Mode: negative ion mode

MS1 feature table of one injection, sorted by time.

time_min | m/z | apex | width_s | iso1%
1.96 | 370.160 | 1.2e1 | 6 | -
1.96 | 773.261 | 9.1e0 | 11 | -
1.96 | 183.017 | 7.1e0 | 10 | -
1.97 | 188.893 | 1.0e1 | 9 | -
2.01 | 172.066 | 1.2e1 | 7 | -
2.01 | 318.950 | 9.1e0 | 5 | -
2.01 | 520.946 | 6.1e0 | 10 | -
2.02 | 568.094 | 1.0e1 | 9 | -
2.04 | 1080.367 | 1.5e1 | 8 | -
2.06 | 140.906 | 1.4e1 | 9 | -
2.09 | 1385.951 | 1.5e1 | 5 | -
2.13 | 247.943 | 1.8e1 | 18 | -
2.14 | 645.170 | 5.1e0 | 10 | -
2.16 | 531.898 | 1.3e1 | 4 | -
2.18 | 240.876 | 1.4e1 | 6 | -
2.18 | 113.026 | 1.4e1 | 7 | -
2.19 | 305.797 | 1.6e1 | 19 | -
2.23 | 148.904 | 9.1e0 | 9 | -
2.24 | 307.799 | 1.5e1 | 7 | -
2.26 | 300.806 | 1.3e1 | 6 | -
2.28 | 116.929 | 9.1e0 | 18 | -
2.31 | 190.891 | 1.2e1 | 10 | -
2.31 | 532.750 | 5.1e0 | 9 | -
2.38 | 145.904 | 1.0e1 | 13 | -
2.40 | 304.788 | 1.3e1 | 13 | -
2.43 | 142.902 | 1.0e1 | 18 | -
2.47 | 247.946 | 1.7e1 | 14 | -
2.47 | 140.902 | 1.7e1 | 12 | -
2.47 | 144.899 | 1.6e1 | 7 | -
2.48 | 519.029 | 8.1e0 | 7 | -
2.50 | 190.895 | 1.2e1 | 7 | -
2.53 | 143.903 | 1.6e1 | 36 | -
2.57 | 116.933 | 1.3e1 | 5 | -
2.58 | 307.789 | 1.3e1 | 8 | -
2.60 | 304.798 | 1.6e1 | 13 | -
2.60 | 148.904 | 8.8e0 | 8 | -
2.60 | 102.953 | 6.1e0 | 7 | -
2.65 | 140.906 | 1.1e1 | 8 | -
2.69 | 144.901 | 1.6e1 | 17 | -
2.69 | 115.923 | 9.1e0 | 13 | -
2.72 | 306.795 | 1.4e1 | 17 | -
2.81 | 601.007 | 1.0e1 | 6 | -
2.84 | 307.799 | 1.1e1 | 8 | -
2.86 | 142.898 | 9.1e0 | 6 | -
2.86 | 219.831 | 5.9e0 | 8 | -
2.91 | 306.786 | 1.3e1 | 8 | -
2.91 | 238.874 | 1.2e1 | 8 | -
2.91 | 340.863 | 1.1e1 | 8 | -
2.93 | 247.945 | 1.6e1 | 13 | -
2.96 | 146.942 | 1.0e1 | 8 | -
2.98 | 140.901 | 1.5e1 | 10 | -
2.98 | 218.832 | 1.1e1 | 7 | -
3.01 | 216.832 | 5.9e0 | 4 | -
3.04 | 145.902 | 1.4e1 | 15 | -
3.04 | 142.901 | 1.3e1 | 12 | -
3.13 | 148.903 | 1.2e1 | 9 | -
3.13 | 146.940 | 9.1e0 | 11 | -
3.15 | 116.927 | 1.5e1 | 10 | -
3.16 | 305.797 | 1.2e1 | 10 | -
3.16 | 496.744 | 9.2e0 | 9 | -
3.20 | 247.942 | 1.5e1 | 5 | -
3.20 | 220.834 | 1.4e1 | 11 | -
3.23 | 390.837 | 7.1e0 | 8 | -
3.25 | 303.786 | 1.4e1 | 10 | -
3.27 | 115.922 | 1.1e1 | 9 | -
3.27 | 218.832 | 6.1e0 | 5 | -
3.28 | 240.876 | 9.8e0 | 14 | -
3.33 | 496.997 | 1.8e1 | 8 | -
3.42 | 247.948 | 1.1e1 | 4 | -
3.44 | 142.902 | 1.5e1 | 29 | -
3.45 | 190.896 | 1.5e1 | 15 | -
3.49 | 115.921 | 7.1e0 | 11 | -
3.49 | 178.854 | 5.1e0 | 6 | -
3.50 | 184.892 | 9.1e0 | 10 | -
3.55 | 116.931 | 1.1e1 | 28 | -
3.57 | 146.940 | 1.0e1 | 15 | -
3.59 | 401.817 | 9.1e0 | 10 | -
3.59 | 100.938 | 7.1e0 | 4 | -
3.64 | 137.011 | 1.7e1 | 18 | -
3.66 | 420.053 | 7.1e0 | 7 | -
3.69 | 148.904 | 1.5e1 | 30 | -
3.78 | 240.881 | 1.2e1 | 6 | -
3.88 | 218.837 | 7.1e0 | 4 | -
3.95 | 667.119 | 1.4e1 | 8 | -
4.01 | 190.893 | 1.6e1 | 14 | -
4.03 | 218.835 | 1.3e1 | 4 | -
4.03 | 240.876 | 1.2e1 | 11 | -
4.05 | 429.811 | 1.5e1 | 3 | -
4.06 | 143.899 | 1.5e1 | 5 | -
4.08 | 301.798 | 1.2e1 | 7 | -
4.08 | 306.081 | 5.1e0 | 6 | -
4.10 | 137.012 | 1.7e1 | 12 | -
4.10 | 148.907 | 1.6e1 | 9 | -
4.13 | 247.947 | 1.8e1 | 11 | -
4.15 | 622.029 | 1.7e1 | 7 | -
4.15 | 142.899 | 1.2e1 | 10 | -
4.17 | 305.798 | 1.5e1 | 8 | -
4.17 | 635.088 | 1.0e1 | 8 | -
4.18 | 401.824 | 1.0e1 | 4 | -
4.20 | 143.902 | 1.6e1 | 6 | -
4.35 | 300.796 | 9.7e0 | 7 | -
4.44 | 303.793 | 1.4e1 | 13 | -
4.44 | 301.802 | 1.1e1 | 6 | -
4.44 | 187.892 | 9.1e0 | 6 | -
4.46 | 190.891 | 1.6e1 | 12 | -
4.51 | 493.079 | 1.7e1 | 7 | -
4.54 | 142.902 | 1.7e1 | 16 | -
4.61 | 362.738 | 6.5e0 | 7 | -
4.63 | 247.941 | 1.4e1 | 5 | -
4.66 | 809.138 | 1.1e1 | 9 | -
4.66 | 531.712 | 7.1e0 | 8 | -
4.71 | 302.795 | 1.5e1 | 7 | -
4.71 | 556.673 | 1.0e1 | 7 | -
4.74 | 142.898 | 1.1e1 | 15 | -
4.78 | 431.207 | 1.2e1 | 5 | -
4.80 | 148.902 | 1.4e1 | 16 | -
4.80 | 340.870 | 7.1e0 | 8 | -
4.86 | 240.883 | 1.4e1 | 8 | -
4.86 | 734.823 | 1.0e1 | 5 | -
4.93 | 190.895 | 1.6e1 | 11 | -
5.03 | 247.945 | 1.4e1 | 18 | -
5.08 | 581.123 | 1.5e1 | 4 | -
5.08 | 306.796 | 1.3e1 | 8 | -
5.08 | 758.219 | 1.0e1 | 10 | -
5.08 | 301.787 | 8.1e0 | 8 | -
5.10 | 302.793 | 1.7e1 | 7 | -
5.15 | 145.901 | 1.3e1 | 19 | -
5.20 | 115.923 | 1.4e1 | 31 | -
5.22 | 1184.383 | 1.8e1 | 9 | -
5.24 | 142.902 | 1.5e1 | 17 | -
5.27 | 303.799 | 1.6e1 | 6 | -
5.27 | 148.909 | 1.2e1 | 7 | -
5.29 | 145.904 | 1.5e1 | 16 | -
5.36 | 187.896 | 1.1e1 | 6 | -
5.37 | 305.787 | 1.5e1 | 10 | -
5.37 | 146.938 | 1.3e1 | 9 | -
5.37 | 260.822 | 6.7e0 | 8 | -
5.41 | 188.888 | 1.2e1 | 10 | -
5.41 | 779.337 | 8.1e0 | 10 | -
5.44 | 184.893 | 1.1e1 | 21 | -
5.44 | 103.920 | 6.1e0 | 7 | -
5.46 | 190.893 | 1.8e1 | 28 | -
5.46 | 222.832 | 9.1e0 | 6 | -
5.46 | 732.088 | 5.1e0 | 10 | -
5.46 | 429.821 | 4.2e0 | 6 | -
5.49 | 360.734 | 6.5e0 | 9 | -
5.51 | 592.193 | 1.2e1 | 4 | -
5.53 | 259.827 | 9.8e0 | 13 | -
5.53 | 340.872 | 9.1e0 | 5 | -
5.54 | 306.795 | 1.8e1 | 9 | -
5.56 | 190.897 | 1.8e1 | 15 | -
5.56 | 219.832 | 8.1e0 | 11 | -
5.63 | 146.939 | 9.1e0 | 10 | -
5.65 | 148.904 | 1.6e1 | 51 | -
5.66 | 303.794 | 1.2e1 | 7 | -
5.66 | 216.835 | 6.1e0 | 7 | -
5.68 | 1184.402 | 6.1e0 | 9 | -
5.71 | 298.808 | 9.6e0 | 10 | -
5.71 | 316.874 | 6.9e0 | 6 | -
5.71 | 183.019 | 6.5e0 | 13 | -
5.73 | 262.823 | 7.1e0 | 11 | -
5.75 | 344.873 | 1.7e1 | 9 | -
5.76 | 383.225 | 9.1e0 | 5 | -
5.80 | 100.937 | 9.1e0 | 10 | -
5.80 | 765.399 | 5.1e0 | 9 | -
5.82 | 401.828 | 9.1e0 | 7 | -
5.82 | 189.895 | 9.1e0 | 5 | -
5.83 | 190.892 | 1.4e1 | 6 | -
5.83 | 316.881 | 9.1e0 | 7 | -
5.87 | 117.931 | 1.1e1 | 12 | -
5.87 | 188.889 | 9.1e0 | 8 | -
5.87 | 340.863 | 8.1e0 | 15 | -
5.90 | 187.895 | 1.4e1 | 28 | -
5.92 | 220.835 | 1.6e1 | 9 | -
5.93 | 429.823 | 1.1e1 | 9 | -
5.95 | 142.901 | 1.6e1 | 15 | -
5.95 | 519.333 | 1.6e1 | 8 | -
5.99 | 305.800 | 1.0e1 | 7 | -
6.00 | 493.777 | 1.0e1 | 12 | -
6.00 | 542.761 | 1.0e1 | 6 | -
6.04 | 697.982 | 1.1e1 | 7 | -
6.07 | 220.832 | 9.4e0 | 5 | -
6.07 | 184.895 | 7.1e0 | 6 | -
6.12 | 186.890 | 9.1e0 | 12 | -
6.12 | 100.937 | 9.1e0 | 16 | -
6.14 | 102.941 | 1.5e1 | 11 | -
6.16 | 142.901 | 1.7e1 | 48 | -
6.16 | 308.784 | 1.4e1 | 9 | -
6.16 | 258.824 | 5.1e0 | 8 | -
6.19 | 190.891 | 1.7e1 | 6 | -
6.21 | 529.705 | 8.1e0 | 9 | -
6.22 | 216.834 | 1.0e1 | 12 | -
6.27 | 148.904 | 1.5e1 | 7 | -
6.27 | 340.861 | 9.2e0 | 7 | -
6.27 | 189.895 | 8.2e0 | 13 | -
6.31 | 188.896 | 1.1e1 | 7 | -
6.31 | 563.357 | 1.1e1 | 8 | -
6.33 | 240.877 | 8.8e0 | 4 | -
6.33 | 561.133 | 7.1e0 | 7 | -
6.33 | 644.328 | 6.1e0 | 8 | -
6.38 | 318.759 | 1.1e1 | 8 | -
6.38 | 262.822 | 9.1e0 | 17 | -
6.38 | 419.244 | 8.1e0 | 6 | -
6.38 | 271.875 | 6.1e0 | 20 | -
6.39 | 217.833 | 8.1e0 | 8 | -
6.39 | 234.875 | 5.1e0 | 10 | -
6.41 | 187.897 | 1.0e1 | 7 | -
6.44 | 146.940 | 1.0e1 | 7 | -
6.46 | 437.248 | 1.4e1 | 8 | -
6.46 | 184.894 | 9.9e0 | 17 | -
6.51 | 662.348 | 4.1e0 | 6 | -
6.53 | 142.899 | 1.6e1 | 7 | -
6.55 | 148.909 | 1.7e1 | 14 | -
6.55 | 216.835 | 1.1e1 | 12 | -
6.56 | 606.370 | 7.4e0 | 11 | -
6.60 | 256.830 | 1.1e1 | 12 | -
6.60 | 247.948 | 7.4e0 | 21 | -
6.60 | 117.932 | 6.2e0 | 8 | -
6.61 | 188.891 | 1.3e1 | 14 | -
6.61 | 259.827 | 8.1e0 | 9 | -
6.63 | 316.875 | 1.0e1 | 8 | -
6.65 | 187.892 | 1.2e1 | 15 | -
6.65 | 103.923 | 8.0e0 | 14 | -
6.65 | 495.262 | 5.1e0 | 12 | -
6.70 | 248.946 | 1.7e1 | 11 | -
6.72 | 187.141 | 6.1e0 | 8 | -
6.73 | 603.354 | 1.6e1 | 9 | -
6.73 | 187.895 | 1.0e1 | 11 | -
6.78 | 513.290 | 6.1e0 | 11 | -
6.78 | 532.740 | 5.7e0 | 10 | -
6.80 | 220.836 | 9.1e0 | 10 | -
6.85 | 100.935 | 1.1e1 | 22 | -
6.85 | 307.782 | 1.0e1 | 15 | -
6.87 | 117.927 | 8.1e0 | 10 | -
6.87 | 222.830 | 6.1e0 | 11 | -
6.89 | 174.870 | 1.0e1 | 13 | -
6.90 | 603.353 | 1.6e1 | 11 | -
6.90 | 515.291 | 9.1e0 | 8 | -
6.92 | 409.106 | 1.2e1 | 5 | -
6.92 | 259.834 | 9.1e0 | 7 | -
6.94 | 304.793 | 1.7e1 | 12 | -
6.94 | 145.902 | 1.4e1 | 19 | -
6.94 | 299.791 | 8.1e0 | 7 | -
6.97 | 250.947 | 1.7e1 | 22 | -
6.97 | 306.793 | 1.3e1 | 9 | -
7.01 | 100.934 | 9.2e0 | 12 | -
7.04 | 188.888 | 1.2e1 | 14 | -
7.07 | 305.795 | 1.4e1 | 10 | -
7.07 | 112.988 | 1.2e1 | 20 | -
7.13 | 102.940 | 1.3e1 | 11 | -
7.13 | 188.892 | 1.2e1 | 10 | -
7.13 | 100.939 | 1.1e1 | 16 | -
7.16 | 477.124 | 1.5e1 | 7 | -
7.16 | 220.837 | 1.1e1 | 13 | -
7.16 | 218.833 | 1.0e1 | 14 | -
7.16 | 214.835 | 7.0e0 | 7 | -
7.18 | 515.295 | 7.1e0 | 7 | -
7.19 | 316.879 | 8.1e0 | 7 | -
7.19 | 190.937 | 4.5e0 | 7 | -
7.21 | 187.889 | 1.1e1 | 9 | -
7.21 | 256.827 | 1.1e1 | 9 | -
7.23 | 146.945 | 8.1e0 | 7 | -
7.24 | 190.892 | 1.4e1 | 6 | -
7.24 | 145.901 | 1.3e1 | 12 | -
7.24 | 188.899 | 1.0e1 | 13 | -
7.26 | 142.902 | 1.5e1 | 9 | -
7.30 | 310.795 | 1.1e1 | 11 | -
7.30 | 189.899 | 7.1e0 | 14 | -
7.31 | 145.906 | 1.6e1 | 6 | -
7.31 | 340.871 | 1.2e1 | 4 | -
7.33 | 218.836 | 1.2e1 | 11 | -
7.33 | 397.114 | 5.8e0 | 9 | -
7.35 | 184.896 | 8.9e0 | 8 | -
7.36 | 472.121 | 1.8e1 | 9 | -
7.36 | 137.013 | 1.7e1 | 16 | -
7.36 | 102.953 | 1.4e1 | 18 | -
7.36 | 807.349 | 6.1e0 | 11 | -
7.38 | 517.076 | 1.3e1 | 8 | -
7.38 | 625.358 | 1.2e1 | 8 | -
7.38 | 539.050 | 1.0e1 | 5 | -
7.38 | 112.988 | 9.4e0 | 21 | -
7.38 | 457.117 | 6.1e0 | 8 | -
7.38 | 915.261 | 4.1e0 | 7 | -
7.41 | 142.897 | 1.4e1 | 11 | -
7.43 | 174.869 | 1.2e1 | 19 | -
7.43 | 183.021 | 8.1e0 | 10 | -
7.45 | 246.946 | 1.4e1 | 8 | -
7.45 | 176.864 | 7.1e0 | 6 | -
7.45 | 839.439 | 6.7e0 | 8 | -
7.47 | 305.797 | 1.5e1 | 6 | -
7.47 | 457.812 | 5.1e0 | 9 | -
7.48 | 303.796 | 1.2e1 | 12 | -
7.48 | 104.930 | 7.1e0 | 10 | -
7.48 | 238.884 | 7.1e0 | 11 | -
7.48 | 192.897 | 6.5e0 | 8 | -
7.52 | 190.893 | 1.7e1 | 7 | -
7.52 | 589.369 | 1.4e1 | 5 | -
7.52 | 576.090 | 5.1e0 | 10 | -
7.55 | 143.108 | 1.2e1 | 7 | -
7.55 | 418.799 | 8.1e0 | 11 | -
7.55 | 186.889 | 7.0e0 | 8 | -
7.55 | 179.863 | 4.1e0 | 8 | -
7.58 | 306.790 | 1.4e1 | 9 | -
7.58 | 270.874 | 1.2e1 | 8 | -
7.58 | 245.823 | 6.1e0 | 7 | -
7.58 | 476.815 | 5.1e0 | 7 | -
7.60 | 243.829 | 3.0e0 | 7 | -
7.62 | 316.878 | 1.2e1 | 9 | -
7.64 | 100.935 | 1.3e1 | 22 | -
7.64 | 393.111 | 1.3e1 | 7 | -
7.64 | 217.833 | 7.7e0 | 5 | -
7.64 | 154.949 | 5.1e0 | 7 | -
7.67 | 140.901 | 1.7e1 | 6 | -
7.69 | 429.815 | 9.1e0 | 11 | -
7.70 | 626.329 | 1.3e1 | 8 | -
7.74 | 117.930 | 1.3e1 | 14 | -
7.74 | 188.890 | 1.0e1 | 23 | -
7.74 | 237.878 | 7.7e0 | 16 | -
7.75 | 250.953 | 1.7e1 | 9 | -
7.75 | 302.794 | 1.5e1 | 6 | -
7.75 | 142.905 | 1.3e1 | 11 | -
7.75 | 102.953 | 9.9e0 | 14 | -
7.75 | 390.824 | 6.1e0 | 5 | -
7.75 | 296.802 | 5.1e0 | 7 | -
7.77 | 457.803 | 8.1e0 | 8 | -
7.82 | 298.807 | 1.0e1 | 8 | -
7.84 | 558.141 | 1.3e1 | 11 | -
7.84 | 146.946 | 9.2e0 | 7 | -
7.84 | 184.893 | 5.1e0 | 13 | -
7.86 | 247.828 | 6.1e0 | 6 | -
7.87 | 299.781 | 6.1e0 | 8 | -
7.87 | 555.284 | 6.1e0 | 10 | -
7.87 | 129.936 | 5.1e0 | 9 | -
7.89 | 377.225 | 1.5e1 | 8 | -
7.89 | 188.893 | 1.3e1 | 12 | -
7.89 | 546.097 | 1.3e1 | 6 | -
7.92 | 174.867 | 1.2e1 | 7 | -
7.92 | 186.892 | 9.7e0 | 10 | -
7.94 | 609.125 | 9.1e0 | 7 | -
7.96 | 250.954 | 1.2e1 | 12 | -
7.98 | 299.790 | 9.1e0 | 7 | -
7.99 | 308.790 | 1.2e1 | 7 | -
8.03 | 140.905 | 1.7e1 | 10 | -
8.03 | 480.134 | 9.7e0 | 13 | -
8.03 | 520.128 | 9.1e0 | 12 | -
8.04 | 433.114 | 1.6e1 | 5 | -
8.04 | 305.796 | 1.6e1 | 11 | -
8.04 | 187.897 | 1.1e1 | 6 | -
8.04 | 306.792 | 1.0e1 | 13 | -
8.04 | 114.935 | 5.1e0 | 10 | -
8.06 | 558.131 | 1.7e1 | 9 | -
8.06 | 543.087 | 1.1e1 | 8 | -
8.08 | 583.052 | 1.7e1 | 8 | -
8.08 | 240.882 | 1.0e1 | 10 | -
8.08 | 981.308 | 8.1e0 | 7 | -
8.09 | 148.905 | 1.7e1 | 31 | -
8.09 | 985.307 | 1.7e1 | 5 | -
8.09 | 665.024 | 1.7e1 | 6 | -
8.09 | 514.122 | 1.6e1 | 9 | 44
8.09 | 505.077 | 1.2e1 | 8 | -
8.09 | 670.021 | 7.1e0 | 8 | -
8.11 | 472.114 | 1.5e1 | 7 | -
8.11 | 178.856 | 9.3e0 | 12 | -
8.11 | 661.017 | 8.1e0 | 9 | -
8.15 | 192.935 | 6.1e0 | 12 | -
8.16 | 250.946 | 1.3e1 | 8 | -
8.16 | 176.857 | 8.5e0 | 9 | -
8.16 | 180.883 | 4.1e0 | 6 | -
8.16 | 189.858 | 4.1e0 | 13 | -
8.18 | 302.801 | 1.2e1 | 8 | -
8.18 | 188.889 | 8.1e0 | 9 | -
8.20 | 316.880 | 8.8e0 | 8 | -
8.20 | 104.933 | 6.1e0 | 13 | -
8.21 | 262.831 | 1.2e1 | 19 | -
8.21 | 307.808 | 8.1e0 | 10 | -
8.21 | 543.734 | 4.1e0 | 7 | -
8.25 | 142.901 | 1.3e1 | 12 | -
8.25 | 248.940 | 1.2e1 | 8 | -
8.26 | 256.827 | 8.1e0 | 12 | -
8.26 | 429.806 | 8.1e0 | 6 | -
8.26 | 234.887 | 7.1e0 | 5 | -
8.28 | 247.945 | 9.1e0 | 27 | -
8.30 | 218.837 | 1.3e1 | 6 | -
8.30 | 174.864 | 1.1e1 | 9 | -
8.32 | 190.892 | 1.7e1 | 10 | -
8.32 | 303.785 | 1.2e1 | 5 | -
8.32 | 188.889 | 8.1e0 | 6 | -
8.33 | 250.951 | 1.5e1 | 5 | -
8.33 | 475.123 | 1.3e1 | 9 | -
8.33 | 563.127 | 1.2e1 | 10 | -
8.33 | 477.134 | 1.0e1 | 7 | -
8.35 | 222.836 | 5.8e0 | 5 | -
8.35 | 517.122 | 5.3e0 | 9 | -
8.37 | 184.897 | 1.1e1 | 31 | -
8.38 | 248.945 | 1.6e1 | 10 | -
8.38 | 519.125 | 5.1e0 | 9 | -
8.40 | 117.932 | 1.7e1 | 19 | -
8.40 | 565.137 | 9.4e0 | 6 | -
8.40 | 102.953 | 8.9e0 | 9 | -
8.42 | 102.934 | 1.0e1 | 8 | -
